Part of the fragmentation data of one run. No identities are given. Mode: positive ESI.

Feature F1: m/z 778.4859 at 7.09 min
• 184.0744 — 1000
• 210.1566 — 64
• 249.1926 — 76
• 274.1913 — 58
• 279.2324 — 90
• 297.2127 — 85
• 434.7570 — 62
• 454.6795 — 71
• 491.3831 — 86
• 502.2407 — 74
• 509.3928 — 74
• 549.4965 — 64
• 607.4488 — 61
• 629.7469 — 61
• 644.4019 — 56
• 668.3516 — 75
• 674.4433 — 186
• 675.4536 — 92
• 693.9956 — 170
• 739.4768 — 206
• 757.0361 — 57
• 778.4785 — 150

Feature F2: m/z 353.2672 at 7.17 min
• 184.0745 — 120
• 195.1273 — 90
• 205.1220 — 113
• 241.1253 — 115
• 242.0759 — 102
• 250.9887 — 124
• 253.1952 — 64
• 255.1041 — 108
• 297.0620 — 72
• 306.1270 — 107
• 324.2916 — 68
• 351.2841 — 98
• 353.2625 — 1000

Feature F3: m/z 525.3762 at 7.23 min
• 180.0970 — 55
• 189.1252 — 67
• 192.9732 — 57
• 202.1078 — 48
• 205.1323 — 58
• 223.1397 — 52
• 227.1814 — 52
• 240.0488 — 48
• 275.2158 — 51
• 305.2400 — 53
• 349.2760 — 60
• 373.2253 — 51
• 373.7527 — 65
• 375.0443 — 50
• 380.6974 — 64
• 389.2706 — 51
• 391.8804 — 47
• 416.2904 — 68
• 505.3231 — 53
• 510.7786 — 49
• 523.3265 — 81
• 525.3751 — 1000

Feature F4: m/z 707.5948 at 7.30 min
• 184.0734 — 817
• 228.1659 — 166
• 237.1668 — 230
• 289.0927 — 160
• 310.3175 — 326
• 327.2855 — 165
• 341.2281 — 184
• 354.1223 — 194
• 355.2921 — 430
• 359.3019 — 295
• 363.2870 — 314
• 364.2896 — 217
• 377.3173 — 648
• 378.3074 — 730
• 385.3442 — 847
• 395.3267 — 1000
• 396.3355 — 231
• 417.3228 — 171
• 565.4890 — 416
• 704.5783 — 374
• 705.4111 — 321
• 707.5868 — 791

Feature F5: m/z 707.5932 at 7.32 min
• 184.0763 — 257
• 280.2642 — 161
• 313.2655 — 230
• 355.2899 — 158
• 359.3104 — 231
• 364.3029 — 149
• 377.3202 — 729
• 378.3149 — 272
• 379.3003 — 163
• 381.3086 — 174
• 382.3041 — 196
• 386.3523 — 217
• 395.3291 — 1000
• 404.0543 — 149
• 413.3456 — 262
• 504.1894 — 164
• 565.4734 — 177
• 566.4919 — 272
• 567.5010 — 373
• 669.4263 — 151
• 705.4084 — 189
• 707.5925 — 592

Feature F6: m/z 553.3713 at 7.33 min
• 184.0782 — 42
• 217.0861 — 41
• 273.1401 — 62
• 309.9903 — 42
• 313.2757 — 51
• 315.3013 — 64
• 329.0830 — 43
• 333.0998 — 49
• 356.0345 — 56
• 370.2332 — 57
• 370.3490 — 47
• 375.1933 — 42
• 399.3312 — 49
• 433.2610 — 42
• 449.1923 — 67
• 475.2130 — 44
• 515.2617 — 41
• 532.2101 — 65
• 551.2826 — 63
• 551.3671 — 187
• 551.5062 — 117
• 553.3694 — 1000

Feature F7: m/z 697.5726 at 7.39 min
• 263.2350 — 310
• 349.2830 — 586
• 360.3049 — 355
• 367.2991 — 325
• 368.2803 — 335
• 377.3174 — 880
• 378.3148 — 875
• 379.3012 — 557
• 385.3061 — 835
• 385.3480 — 245
• 386.3007 — 532
• 395.3322 — 668
• 396.3271 — 812
• 403.3111 — 237
• 481.3880 — 247
• 619.3859 — 227
• 651.4017 — 277
• 676.5671 — 312
• 694.5812 — 955
• 695.4660 — 517
• 695.5649 — 250
• 697.5800 — 1000

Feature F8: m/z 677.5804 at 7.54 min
• 184.0760 — 406
• 185.0777 — 42
• 219.2097 — 52
• 237.2207 — 94
• 305.3026 — 50
• 323.2269 — 37
• 333.2907 — 400
• 351.3006 — 1000
• 352.2869 — 600
• 363.2876 — 40
• 369.3114 — 613
• 377.3182 — 124
• 378.3176 — 62
• 387.3211 — 120
• 395.3266 — 82
• 413.3403 — 90
• 433.2322 — 37
• 437.7121 — 41
• 535.4738 — 213
• 536.4773 — 95
• 587.2784 — 39
• 675.4332 — 91

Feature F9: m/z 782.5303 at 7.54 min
• 184.0737 — 340
• 184.1021 — 125
• 235.2102 — 152
• 319.2284 — 124
• 333.2348 — 141
• 345.2948 — 157
• 363.2424 — 162
• 365.2264 — 133
• 410.3231 — 165
• 428.2898 — 134
• 456.3538 — 125
• 475.2055 — 161
• 478.3215 — 183
• 491.2501 — 123
• 509.0188 — 120
• 593.4489 — 169
• 619.5275 — 243
• 641.5281 — 137
• 739.4875 — 1000
• 740.4973 — 619
• 779.4740 — 155
• 782.5340 — 636

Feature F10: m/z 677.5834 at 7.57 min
• 184.0741 — 1000
• 185.0773 — 50
• 237.2239 — 152
• 254.2466 — 72
• 263.2397 — 88
• 333.2426 — 58
• 333.2943 — 199
• 351.3001 — 653
• 352.1522 — 80
• 352.2852 — 365
• 359.3103 — 56
• 369.3119 — 528
• 377.3136 — 81
• 378.3079 — 77
• 387.3210 — 127
• 395.3246 — 77
• 413.3379 — 66
• 505.3917 — 50
• 535.4716 — 171
• 536.4728 — 84
• 614.3915 — 77
• 615.3882 — 59

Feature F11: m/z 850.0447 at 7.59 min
• 184.0762 — 544
• 185.0777 — 64
• 214.1719 — 50
• 216.0718 — 40
• 239.1708 — 45
• 474.2952 — 40
• 475.2198 — 86
• 536.3039 — 46
• 541.3527 — 43
• 559.4008 — 39
• 633.4455 — 40
• 649.3285 — 39
• 665.3427 — 49
• 720.3978 — 80
• 724.4209 — 87
• 775.4461 — 71
• 800.4981 — 45
• 808.0016 — 1000
• 809.0048 — 219
• 810.0024 — 73
• 847.5212 — 145
• 848.5214 — 59

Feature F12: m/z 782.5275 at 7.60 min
• 184.0725 — 457
• 192.1310 — 152
• 239.2363 — 158
• 311.2592 — 176
• 314.2711 — 152
• 332.6590 — 164
• 345.2739 — 327
• 379.1831 — 182
• 441.2401 — 377
• 442.2437 — 166
• 467.3677 — 178
• 489.2232 — 152
• 591.5032 — 156
• 619.5285 — 240
• 641.5170 — 473
• 642.5071 — 154
• 666.4830 — 154
• 739.4891 — 1000
• 740.4938 — 585
• 741.5027 — 346
• 779.4682 — 228
• 779.4968 — 277

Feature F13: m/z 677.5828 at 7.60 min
• 184.0751 — 802
• 227.1304 — 84
• 237.2229 — 185
• 279.2343 — 69
• 296.1350 — 70
• 306.2754 — 108
• 309.2898 — 87
• 313.2773 — 76
• 333.2914 — 402
• 351.3004 — 1000
• 352.2847 — 600
• 359.3009 — 79
• 369.3101 — 752
• 377.3158 — 238
• 378.2984 — 110
• 387.3253 — 171
• 395.3239 — 131
• 397.3465 — 121
• 535.4675 — 163
• 536.4784 — 89
• 614.3692 — 63
• 675.4644 — 78

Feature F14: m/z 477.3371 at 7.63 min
• 179.0675 — 78
• 185.0778 — 71
• 187.0824 — 75
• 199.1506 — 79
• 209.1459 — 80
• 211.1079 — 101
• 213.1572 — 79
• 218.1227 — 75
• 231.1131 — 96
• 251.0404 — 159
• 275.0312 — 79
• 281.1875 — 94
• 283.1316 — 102
• 307.1251 — 152
• 337.2972 — 75
• 387.3180 — 95
• 397.3207 — 72
• 415.3335 — 72
• 415.3618 — 85
• 426.3503 — 77
• 444.2708 — 81
• 477.3317 — 1000

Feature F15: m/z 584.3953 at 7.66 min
• 207.1744 — 32
• 259.0822 — 32
• 271.1534 — 21
• 280.2351 — 22
• 293.0481 — 33
• 316.2952 — 32
• 324.2067 — 33
• 369.2409 — 22
• 379.2400 — 21
• 399.2944 — 33
• 434.2317 — 24
• 443.3602 — 27
• 458.3635 — 27
• 461.3557 — 20
• 514.3361 — 31
• 552.4427 — 26
• 554.2453 — 26
• 566.3861 — 131
• 567.3093 — 28
• 567.3880 — 33
• 568.3807 — 30
• 584.3932 — 1000

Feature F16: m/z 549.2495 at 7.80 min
• 206.1257 — 17
• 206.9396 — 18
• 237.2260 — 31
• 329.1230 — 21
• 387.8798 — 17
• 421.2278 — 39
• 433.2123 — 27
• 434.2508 — 18
• 435.2147 — 30
• 461.1870 — 40
• 475.2119 — 59
• 493.2620 — 90
• 494.2518 — 29
• 496.2950 — 17
• 521.2559 — 521
• 521.4147 — 30
• 522.2609 — 168
• 523.2628 — 84
• 531.2397 — 28
• 533.2500 — 85
• 534.2448 — 20
• 549.2490 — 1000

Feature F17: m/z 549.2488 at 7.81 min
• 184.0799 — 53
• 253.1725 — 28
• 294.2481 — 25
• 433.1996 — 31
• 433.2236 — 30
• 461.1971 — 28
• 461.2356 — 26
• 475.2183 — 27
• 476.2184 — 24
• 476.2547 — 24
• 493.2595 — 79
• 493.3847 — 25
• 495.2585 — 31
• 521.2549 — 516
• 522.2581 — 164
• 523.2676 — 75
• 524.2869 — 58
• 531.2338 — 26
• 533.2560 — 91
• 534.2554 — 69
• 536.2451 — 27
• 549.2506 — 1000

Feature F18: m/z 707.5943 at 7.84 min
• 184.0749 — 403
• 335.3067 — 118
• 355.2861 — 313
• 359.3145 — 280
• 360.3033 — 176
• 377.3159 — 1000
• 378.3051 — 812
• 395.3312 — 651
• 396.3242 — 236
• 413.3358 — 124
• 505.3964 — 122
• 535.4727 — 183
• 549.4897 — 169
• 563.5110 — 135
• 565.4809 — 369
• 567.4960 — 187
• 568.4890 — 162
• 704.5545 — 300
• 705.4254 — 208
• 705.4882 — 155
• 705.5737 — 133
• 707.5894 — 719

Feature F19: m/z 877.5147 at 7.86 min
• 184.0733 — 256
• 185.0738 — 63
• 209.1339 — 33
• 220.0777 — 34
• 367.2923 — 30
• 413.1991 — 30
• 419.3179 — 30
• 421.7383 — 27
• 443.2709 — 27
• 449.3287 — 30
• 489.3665 — 26
• 549.2742 — 29
• 621.2732 — 57
• 622.2734 — 37
• 625.2359 — 29
• 659.3641 — 29
• 736.5985 — 26
• 806.5046 — 27
• 862.5410 — 27
• 875.5201 — 44
• 875.5746 — 31
• 877.5128 — 1000

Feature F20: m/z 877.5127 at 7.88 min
• 184.0743 — 1000
• 185.0792 — 113
• 186.0754 — 78
• 217.0906 — 90
• 277.2900 — 72
• 335.1255 — 74
• 354.2254 — 105
• 355.1986 — 100
• 363.2143 — 81
• 365.2861 — 87
• 393.3167 — 102
• 423.1854 — 72
• 479.3417 — 76
• 515.3797 — 76
• 603.3477 — 79
• 653.4621 — 71
• 697.4708 — 74
• 704.3873 — 87
• 844.5859 — 93
• 848.5120 — 89
• 875.5109 — 105
• 877.5122 — 610

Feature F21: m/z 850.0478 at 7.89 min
• 171.0768 — 18
• 184.0744 — 607
• 184.1407 — 29
• 185.0764 — 50
• 242.1893 — 17
• 273.1896 — 23
• 314.1797 — 17
• 391.3427 — 22
• 516.3234 — 23
• 648.2014 — 17
• 675.4407 — 22
• 675.9805 — 18
• 728.4919 — 22
• 751.5394 — 22
• 753.5681 — 17
• 796.5372 — 40
• 808.0006 — 1000
• 809.0046 — 183
• 828.5757 — 26
• 846.5856 — 23
• 847.4814 — 17
• 847.5833 — 42

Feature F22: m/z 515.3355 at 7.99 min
• 189.1639 — 107
• 219.0630 — 42
• 224.0890 — 82
• 230.0673 — 86
• 249.1844 — 58
• 255.1683 — 75
• 302.1355 — 54
• 347.2197 — 64
• 359.1866 — 55
• 366.3530 — 93
• 381.2426 — 91
• 384.2979 — 70
• 410.3865 — 52
• 417.2125 — 49
• 449.1972 — 47
• 478.3731 — 74
• 496.4892 — 43
• 497.3203 — 58
• 498.3362 — 87
• 513.3947 — 80
• 513.4341 — 68
• 515.3304 — 1000

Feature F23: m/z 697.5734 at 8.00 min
• 184.0734 — 1000
• 225.2201 — 80
• 339.2980 — 120
• 349.2951 — 95
• 359.3106 — 120
• 367.2987 — 195
• 368.2867 — 136
• 377.3188 — 229
• 378.3107 — 271
• 379.3236 — 187
• 380.3154 — 86
• 385.3069 — 503
• 386.3068 — 106
• 395.3258 — 502
• 396.3272 — 242
• 397.3414 — 129
• 514.4499 — 109
• 694.5852 — 264
• 695.3978 — 141
• 695.4606 — 90
• 695.5844 — 172
• 697.5709 — 274

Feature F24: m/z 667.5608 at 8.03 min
• 237.2177 — 90
• 310.2908 — 79
• 333.2940 — 261
• 349.2854 — 60
• 351.2993 — 898
• 352.2846 — 815
• 353.2884 — 175
• 369.3114 — 1000
• 370.3157 — 214
• 385.3052 — 123
• 387.3181 — 115
• 403.3176 — 85
• 411.3549 — 90
• 533.2152 — 69
• 582.2486 — 134
• 632.4487 — 62
• 650.4487 — 109
• 665.3020 — 59
• 665.4261 — 94
• 665.4607 — 116
• 665.5065 — 125
• 667.5657 — 519

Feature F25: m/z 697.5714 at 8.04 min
• 184.0748 — 933
• 211.2034 — 234
• 235.2094 — 199
• 333.2957 — 203
• 349.2829 — 524
• 359.3061 — 278
• 360.3169 — 218
• 367.2957 — 408
• 368.2762 — 364
• 377.3197 — 866
• 378.3195 — 731
• 379.3131 — 406
• 385.3040 — 796
• 386.3030 — 209
• 395.3243 — 522
• 396.3304 — 487
• 397.3319 — 308
• 403.3215 — 231
• 694.5792 — 493
• 695.4651 — 379
• 695.5915 — 328
• 697.5718 — 1000

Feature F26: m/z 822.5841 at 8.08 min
• 184.0742 — 1000
• 184.1765 — 26
• 185.0802 — 93
• 186.0752 — 33
• 333.1757 — 30
• 341.3307 — 31
• 373.1825 — 28
• 415.2599 — 25
• 439.1451 — 27
• 458.2610 — 24
• 467.3617 — 35
• 496.3292 — 33
• 650.4410 — 37
• 704.4818 — 28
• 761.4814 — 43
• 772.5620 — 59
• 773.5624 — 28
• 805.4975 — 25
• 806.5953 — 34
• 819.5253 — 46
• 820.5595 — 46
• 822.5772 — 146

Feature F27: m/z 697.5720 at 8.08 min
• 184.0730 — 785
• 264.2431 — 197
• 349.2842 — 1000
• 352.2941 — 239
• 367.2973 — 377
• 368.2717 — 448
• 377.3199 — 520
• 378.3228 — 555
• 379.3066 — 618
• 380.3087 — 273
• 385.3124 — 849
• 395.3314 — 605
• 396.3307 — 726
• 397.3401 — 385
• 403.3124 — 385
• 414.3416 — 265
• 595.2538 — 205
• 681.5669 — 209
• 694.5756 — 533
• 695.4702 — 536
• 695.5892 — 191
• 697.5718 — 950

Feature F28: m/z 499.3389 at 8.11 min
• 189.1232 — 46
• 261.2644 — 78
• 276.2748 — 46
• 286.2737 — 61
• 327.2950 — 57
• 331.2503 — 48
• 349.3121 — 69
• 385.3073 — 86
• 389.3434 — 80
• 399.3311 — 66
• 402.2962 — 48
• 403.3279 — 81
• 417.3305 — 103
• 419.3616 — 58
• 440.3705 — 51
• 449.8198 — 51
• 470.3372 — 46
• 481.3526 — 48
• 496.3796 — 56
• 497.3502 — 68
• 497.4371 — 60
• 499.3414 — 1000

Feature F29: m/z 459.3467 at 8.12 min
• 170.1114 — 378
• 178.0908 — 448
• 189.1040 — 418
• 189.1606 — 530
• 191.1058 — 744
• 196.0966 — 470
• 199.1188 — 400
• 201.1237 — 387
• 204.1792 — 439
• 206.1256 — 470
• 217.1593 — 404
• 230.1940 — 392
• 237.2224 — 374
• 261.1894 — 378
• 261.2136 — 392
• 283.2289 — 435
• 284.2062 — 422
• 324.2243 — 496
• 327.3377 — 387
• 421.3530 — 635
• 456.3532 — 1000
• 457.3522 — 843

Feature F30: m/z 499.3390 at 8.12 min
• 177.0821 — 83
• 201.1176 — 98
• 203.0735 — 80
• 206.0384 — 85
• 211.1704 — 90
• 220.0989 — 110
• 233.2355 — 129
• 265.1867 — 90
• 325.2902 — 125
• 362.2695 — 72
• 368.1706 — 92
• 368.3578 — 90
• 388.2500 — 81
• 390.3410 — 90
• 403.3110 — 97
• 405.2840 — 92
• 419.2966 — 85
• 419.3968 — 91
• 479.3558 — 90
• 480.0685 — 81
• 496.3723 — 118
• 499.3427 — 1000

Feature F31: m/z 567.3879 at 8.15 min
• 184.0754 — 28
• 189.1243 — 28
• 210.1921 — 24
• 239.1158 — 27
• 283.1474 — 26
• 303.0814 — 33
• 304.1615 — 25
• 311.2945 — 123
• 328.3174 — 26
• 368.1172 — 30
• 368.3523 — 494
• 369.3568 — 110
• 376.3968 — 24
• 394.3683 — 75
• 398.1868 — 29
• 535.3290 — 25
• 550.1591 — 37
• 561.2285 — 27
• 564.5346 — 28
• 565.3652 — 112
• 565.4460 — 25
• 567.3863 — 1000

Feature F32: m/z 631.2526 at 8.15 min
• 209.0786 — 141
• 212.0542 — 88
• 214.0931 — 92
• 223.1297 — 93
• 304.0927 — 116
• 313.2992 — 95
• 360.1242 — 100
• 491.3705 — 135
• 511.2328 — 97
• 537.2239 — 1000
• 538.2333 — 107
• 539.2560 — 113
• 543.2686 — 120
• 553.2465 — 92
• 555.2361 — 243
• 556.2480 — 161
• 581.2322 — 239
• 582.2097 — 201
• 582.2674 — 99
• 587.2790 — 303
• 588.2657 — 93
• 629.2773 — 91

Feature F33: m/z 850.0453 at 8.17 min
• 184.0749 — 960
• 216.1273 — 48
• 217.1893 — 54
• 318.1140 — 59
• 333.2323 — 53
• 381.3495 — 47
• 422.3090 — 50
• 449.0932 — 49
• 505.2173 — 50
• 541.2411 — 59
• 575.5048 — 68
• 587.4653 — 68
• 609.2655 — 58
• 798.5781 — 67
• 808.0032 — 1000
• 809.0013 — 199
• 810.0062 — 74
• 828.5616 — 56
• 846.5355 — 52
• 846.5842 — 103
• 847.5850 — 73
• 848.4817 — 67

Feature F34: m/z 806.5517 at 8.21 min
• 184.0731 — 1000
• 185.0726 — 80
• 253.1758 — 56
• 313.2891 — 75
• 421.0570 — 49
• 441.2480 — 54
• 447.2564 — 47
• 467.3544 — 48
• 507.2872 — 61
• 535.3333 — 50
• 594.5120 — 48
• 604.4518 — 54
• 618.4952 — 44
• 645.8531 — 43
• 659.4500 — 57
• 662.4655 — 71
• 751.5033 — 46
• 754.5467 — 65
• 788.9990 — 56
• 803.6152 — 45
• 804.5178 — 96
• 806.5524 — 103

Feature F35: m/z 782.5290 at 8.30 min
• 184.0733 — 584
• 246.1558 — 105
• 345.2749 — 253
• 353.2690 — 112
• 441.2475 — 320
• 442.2412 — 158
• 458.1975 — 110
• 467.3699 — 188
• 468.3781 — 168
• 475.2215 — 160
• 488.2351 — 116
• 611.4665 — 110
• 619.5388 — 244
• 620.5374 — 114
• 641.5323 — 173
• 642.5065 — 306
• 739.4907 — 1000
• 740.4904 — 753
• 778.5021 — 135
• 779.4727 — 136
• 780.4894 — 190
• 782.5325 — 311

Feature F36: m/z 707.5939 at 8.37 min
• 184.0737 — 739
• 239.2391 — 68
• 261.2184 — 114
• 263.2367 — 81
• 280.2673 — 73
• 355.2834 — 107
• 359.3066 — 211
• 377.3170 — 780
• 378.3108 — 559
• 379.3111 — 189
• 395.3276 — 1000
• 396.3281 — 251
• 413.3393 — 136
• 417.3423 — 66
• 535.4656 — 76
• 549.4860 — 229
• 567.5151 — 88
• 672.5118 — 68
• 679.4738 — 140
• 690.5341 — 115
• 691.5406 — 68
• 707.5915 — 428

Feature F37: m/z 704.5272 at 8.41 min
• 203.1288 — 140
• 245.2228 — 115
• 279.2323 — 337
• 313.2704 — 120
• 335.3078 — 145
• 359.3091 — 294
• 377.3163 — 1000
• 378.3073 — 491
• 379.3066 — 189
• 391.2898 — 114
• 395.3264 — 697
• 396.3195 — 126
• 413.3029 — 160
• 413.3369 — 239
• 431.3131 — 163
• 449.3244 — 142
• 549.4865 — 386
• 550.4908 — 144
• 561.4865 — 849
• 562.4898 — 284
• 564.4944 — 165
• 665.4478 — 115

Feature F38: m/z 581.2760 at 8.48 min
• 184.0732 — 72
• 335.1968 — 30
• 476.2223 — 101
• 477.2239 — 30
• 477.2651 — 74
• 489.2341 — 27
• 503.2406 — 52
• 506.2489 — 26
• 521.2556 — 92
• 522.2661 — 38
• 525.2030 — 30
• 526.2210 — 27
• 526.2697 — 28
• 549.2495 — 1000
• 550.2523 — 546
• 551.2606 — 125
• 552.2733 — 28
• 553.2836 — 109
• 554.2759 — 62
• 555.2770 — 44
• 579.3773 — 30
• 581.2759 — 805

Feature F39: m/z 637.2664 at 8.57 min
• 323.2706 — 193
• 477.2286 — 108
• 491.2095 — 632
• 493.2192 — 99
• 501.2285 — 165
• 503.2383 — 118
• 506.2717 — 90
• 533.2577 — 119
• 534.2615 — 130
• 550.2563 — 1000
• 551.2573 — 556
• 565.2411 — 264
• 565.2816 — 188
• 577.2425 — 173
• 578.2480 — 141
• 580.2711 — 88
• 593.2721 — 142
• 595.2871 — 247
• 635.2896 — 158
• 635.4420 — 156
• 635.4843 — 106
• 637.2666 — 459

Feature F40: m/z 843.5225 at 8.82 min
• 179.0707 — 21
• 184.0731 — 50
• 279.2381 — 21
• 296.1469 — 25
• 337.2648 — 33
• 347.2223 — 25
• 348.1778 — 19
• 348.2116 — 25
• 447.3226 — 19
• 473.3663 — 20
• 519.2990 — 72
• 565.2961 — 29
• 576.5266 — 21
• 597.5128 — 23
• 649.4309 — 19
• 703.4277 — 19
• 811.5487 — 26
• 839.6097 — 34
• 840.6144 — 25
• 840.6541 — 33
• 841.5121 — 30
• 843.5241 — 1000

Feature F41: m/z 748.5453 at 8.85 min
• 184.0723 — 158
• 237.2214 — 170
• 265.2534 — 189
• 322.3076 — 80
• 327.2527 — 89
• 339.2928 — 80
• 353.3039 — 153
• 355.2865 — 206
• 356.2899 — 99
• 367.2800 — 73
• 381.3088 — 83
• 395.3103 — 139
• 575.5001 — 790
• 576.5067 — 392
• 577.5154 — 68
• 593.5179 — 238
• 594.5201 — 143
• 605.5117 — 1000
• 606.5167 — 388
• 607.5139 — 118
• 746.5107 — 92
• 746.6658 — 81

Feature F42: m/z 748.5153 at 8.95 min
• 184.0789 — 111
• 195.0041 — 123
• 220.1732 — 108
• 239.2354 — 152
• 261.2229 — 102
• 311.2624 — 121
• 313.2733 — 174
• 317.2469 — 97
• 355.2846 — 183
• 392.1898 — 90
• 395.3208 — 137
• 507.4132 — 127
• 573.4902 — 956
• 574.4920 — 468
• 575.5015 — 1000
• 576.5056 — 334
• 593.5109 — 111
• 594.5164 — 126
• 605.5147 — 484
• 606.5195 — 261
• 607.5255 — 129
• 746.6644 — 129

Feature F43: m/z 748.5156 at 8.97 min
• 184.0705 — 78
• 195.0038 — 79
• 237.2247 — 91
• 265.2512 — 119
• 304.2631 — 82
• 313.2766 — 152
• 317.2496 — 78
• 339.2892 — 99
• 353.3106 — 105
• 355.2838 — 72
• 383.3125 — 89
• 392.1838 — 86
• 507.4052 — 73
• 573.4858 — 671
• 574.4939 — 339
• 575.5027 — 1000
• 576.5078 — 377
• 589.4838 — 94
• 593.5237 — 102
• 605.5072 — 403
• 606.5160 — 190
• 607.5218 — 146

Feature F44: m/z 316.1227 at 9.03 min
• 177.0436 — 81
• 196.0819 — 53
• 202.1008 — 63
• 205.0636 — 70
• 217.0501 — 68
• 234.1166 — 66
• 238.1194 — 55
• 244.0922 — 48
• 255.0114 — 53
• 256.0651 — 50
• 258.0647 — 59
• 260.0602 — 1000
• 260.2323 — 59
• 261.0606 — 219
• 262.0554 — 519
• 263.0522 — 62
• 285.0788 — 40
• 296.9268 — 67
• 301.0916 — 70
• 302.0922 — 53
• 314.1555 — 73
• 316.1209 — 465

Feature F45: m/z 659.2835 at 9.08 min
• 181.0894 — 121
• 184.0696 — 263
• 200.1184 — 109
• 265.2477 — 109
• 266.0941 — 110
• 266.1474 — 122
• 279.2745 — 103
• 294.2796 — 102
• 333.1068 — 129
• 379.2415 — 128
• 475.2409 — 103
• 506.2233 — 108
• 542.2285 — 185
• 600.3698 — 112
• 628.2573 — 444
• 629.2584 — 361
• 629.3358 — 135
• 630.2893 — 141
• 631.7441 — 114
• 656.5319 — 142
• 657.4449 — 123
• 659.2838 — 1000

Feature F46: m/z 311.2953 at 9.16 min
• 188.2330 — 478
• 194.0776 — 891
• 205.1668 — 1000
• 228.2361 — 728
• 284.2961 — 891
• 303.1313 — 652

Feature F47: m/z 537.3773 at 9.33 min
• 225.1117 — 254
• 233.1519 — 45
• 269.1931 — 50
• 281.1407 — 68
• 282.1431 — 39
• 291.0939 — 64
• 314.2806 — 75
• 331.2788 — 36
• 335.2617 — 37
• 355.0751 — 43
• 362.2019 — 34
• 390.1092 — 37
• 400.1461 — 45
• 404.3318 — 36
• 431.3474 — 43
• 502.3537 — 46
• 507.4402 — 35
• 508.2814 — 45
• 519.3975 — 42
• 535.3268 — 36
• 535.4399 — 33
• 537.3771 — 1000

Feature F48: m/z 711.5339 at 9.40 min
• 183.0671 — 996
• 184.0676 — 547
• 249.1130 — 232
• 289.1463 — 267
• 355.2806 — 244
• 360.3113 — 228
• 377.1866 — 236
• 377.3094 — 547
• 378.3053 — 532
• 379.2970 — 361
• 395.3307 — 250
• 396.3311 — 629
• 397.3463 — 221
• 413.3343 — 242
• 565.5162 — 428
• 566.5112 — 392
• 567.5190 — 1000
• 575.4930 — 625
• 669.4506 — 317
• 707.5695 — 259
• 708.5922 — 274
• 711.5345 — 336

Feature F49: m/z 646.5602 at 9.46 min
• 193.1617 — 168
• 203.1836 — 181
• 219.2193 — 145
• 245.2313 — 431
• 253.2474 — 244
• 263.2398 — 594
• 281.1335 — 149
• 281.2473 — 331
• 299.2587 — 1000
• 300.2621 — 195
• 333.2883 — 150
• 333.3179 — 244
• 339.2441 — 273
• 351.3018 — 358
• 352.2808 — 244
• 369.3123 — 333
• 387.3190 — 189
• 455.3707 — 210
• 549.4827 — 271
• 611.5187 — 416
• 612.5249 — 219
• 644.6124 — 144

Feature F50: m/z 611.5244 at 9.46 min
• 193.0907 — 219
• 205.1977 — 217
• 217.0674 — 176
• 230.1655 — 176
• 244.1432 — 193
• 245.2285 — 296
• 246.2312 — 337
• 263.2345 — 191
• 297.0836 — 189
• 297.1759 — 280
• 337.1841 — 199
• 341.3564 — 276
• 346.0978 — 191
• 353.3574 — 250
• 356.1160 — 229
• 374.1420 — 195
• 383.2523 — 189
• 407.0902 — 213
• 439.3625 — 185
• 545.4709 — 176
• 609.4351 — 1000
• 609.5763 — 183

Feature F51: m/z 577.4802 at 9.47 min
• 187.1120 — 7
• 197.1216 — 6
• 217.9900 — 6
• 227.1292 — 6
• 236.0521 — 6
• 265.2594 — 11
• 282.1275 — 7
• 299.0787 — 6
• 318.2057 — 6
• 405.1325 — 6
• 425.2655 — 8
• 466.2664 — 8
• 475.3419 — 7
• 493.4257 — 127
• 494.4293 — 26
• 503.2472 — 11
• 503.2995 — 6
• 551.2820 — 7
• 563.5345 — 8
• 574.5411 — 7
• 575.4280 — 6
• 577.4800 — 1000

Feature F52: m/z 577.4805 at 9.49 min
• 193.1160 — 12
• 208.1253 — 12
• 216.1703 — 10
• 237.2149 — 24
• 239.0720 — 12
• 251.1468 — 11
• 265.2691 — 11
• 298.0874 — 11
• 299.0928 — 13
• 319.1522 — 13
• 347.1846 — 11
• 493.4209 — 101
• 494.4230 — 45
• 494.8412 — 10
• 499.4624 — 11
• 515.3640 — 13
• 527.2810 — 15
• 530.4230 — 15
• 548.2678 — 10
• 575.4456 — 10
• 575.5356 — 18
• 577.4774 — 1000

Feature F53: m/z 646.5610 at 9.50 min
• 187.1426 — 214
• 245.2261 — 1000
• 253.2518 — 412
• 263.2357 — 695
• 264.2344 — 348
• 281.2470 — 825
• 282.2490 — 449
• 299.2592 — 762
• 300.2643 — 227
• 313.2761 — 250
• 334.1213 — 283
• 339.2527 — 428
• 351.0843 — 231
• 351.2983 — 544
• 352.2897 — 387
• 365.1435 — 361
• 367.1203 — 324
• 369.3049 — 492
• 387.3157 — 236
• 611.5277 — 452
• 626.4750 — 235
• 643.4631 — 222

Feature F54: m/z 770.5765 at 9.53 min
• 184.0754 — 722
• 195.0016 — 586
• 196.0106 — 152
• 197.0699 — 101
• 278.2491 — 802
• 290.2484 — 1000
• 291.2427 — 213
• 301.3009 — 118
• 308.2558 — 440
• 376.3197 — 240
• 392.3505 — 118
• 560.5081 — 185
• 572.5007 — 452
• 574.5114 — 136
• 575.5101 — 252
• 590.5185 — 389
• 597.4826 — 260
• 598.4875 — 149
• 619.5361 — 190
• 633.5414 — 138
• 727.4925 — 109
• 768.5465 — 105

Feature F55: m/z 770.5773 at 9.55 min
• 184.0749 — 942
• 185.0783 — 135
• 195.0052 — 1000
• 278.2448 — 306
• 290.2468 — 635
• 291.2389 — 306
• 300.2923 — 163
• 308.2569 — 349
• 376.3164 — 201
• 572.4991 — 271
• 573.5047 — 203
• 575.5082 — 324
• 576.5071 — 151
• 577.5060 — 155
• 590.5126 — 258
• 591.5251 — 191
• 597.4847 — 175
• 598.4900 — 276
• 629.5109 — 183
• 633.5509 — 201
• 663.5684 — 146
• 727.4910 — 303

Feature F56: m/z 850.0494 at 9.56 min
• 207.1516 — 33
• 304.2302 — 34
• 361.2246 — 36
• 416.3604 — 32
• 429.0909 — 60
• 462.9046 — 37
• 485.3591 — 42
• 572.2125 — 41
• 589.5123 — 64
• 593.2977 — 35
• 595.5085 — 40
• 615.5330 — 33
• 675.9775 — 34
• 705.4907 — 35
• 777.4206 — 35
• 791.5043 — 34
• 808.0010 — 1000
• 808.9937 — 179
• 831.6484 — 38
• 847.4815 — 55
• 847.5470 — 45
• 847.6232 — 112

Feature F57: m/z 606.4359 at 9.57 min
• 189.1284 — 117
• 212.1550 — 118
• 228.1563 — 158
• 249.1117 — 127
• 259.2094 — 117
• 276.1604 — 263
• 295.1947 — 183
• 297.1676 — 205
• 304.1552 — 526
• 313.2705 — 372
• 322.1660 — 1000
• 323.1772 — 177
• 325.3268 — 117
• 341.3532 — 387
• 369.3845 — 549
• 409.1687 — 141
• 434.2884 — 342
• 481.2256 — 121
• 505.3795 — 149
• 547.2643 — 515
• 548.2743 — 170
• 604.5800 — 437

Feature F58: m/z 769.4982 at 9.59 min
• 184.0747 — 759
• 195.0040 — 1000
• 277.2147 — 175
• 288.1755 — 127
• 334.1664 — 482
• 381.1106 — 109
• 490.2166 — 109
• 575.5018 — 488
• 576.5106 — 447
• 577.5069 — 128
• 589.5239 — 158
• 597.4821 — 359
• 598.4908 — 155
• 613.5143 — 142
• 629.5077 — 250
• 630.5220 — 144
• 633.5467 — 178
• 727.4819 — 506
• 728.4838 — 170
• 766.5362 — 109
• 767.6396 — 144
• 769.4977 — 217

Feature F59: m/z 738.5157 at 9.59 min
• 173.1339 — 176
• 263.2401 — 198
• 293.2471 — 120
• 311.3087 — 131
• 355.2861 — 296
• 360.2135 — 124
• 384.3242 — 128
• 549.4862 — 1000
• 550.4892 — 247
• 551.4988 — 333
• 565.5196 — 117
• 585.5066 — 131
• 593.5339 — 449
• 594.5182 — 442
• 597.4966 — 604
• 598.4812 — 344
• 601.5131 — 375
• 677.4672 — 153
• 734.5149 — 148
• 735.4841 — 178
• 736.4838 — 178
• 736.5291 — 149

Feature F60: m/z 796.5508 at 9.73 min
• 184.0740 — 630
• 207.0381 — 87
• 223.0921 — 113
• 234.0568 — 133
• 246.0889 — 718
• 345.2802 — 124
• 380.1710 — 87
• 441.2383 — 133
• 455.2649 — 93
• 655.5210 — 336
• 705.5131 — 195
• 721.5135 — 493
• 722.5180 — 259
• 723.5256 — 150
• 737.5013 — 110
• 739.5129 — 86
• 753.5079 — 406
• 754.5125 — 283
• 793.4958 — 101
• 794.5138 — 137
• 794.5664 — 91
• 796.5538 — 1000

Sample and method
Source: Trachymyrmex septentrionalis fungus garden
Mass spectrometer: maXis
This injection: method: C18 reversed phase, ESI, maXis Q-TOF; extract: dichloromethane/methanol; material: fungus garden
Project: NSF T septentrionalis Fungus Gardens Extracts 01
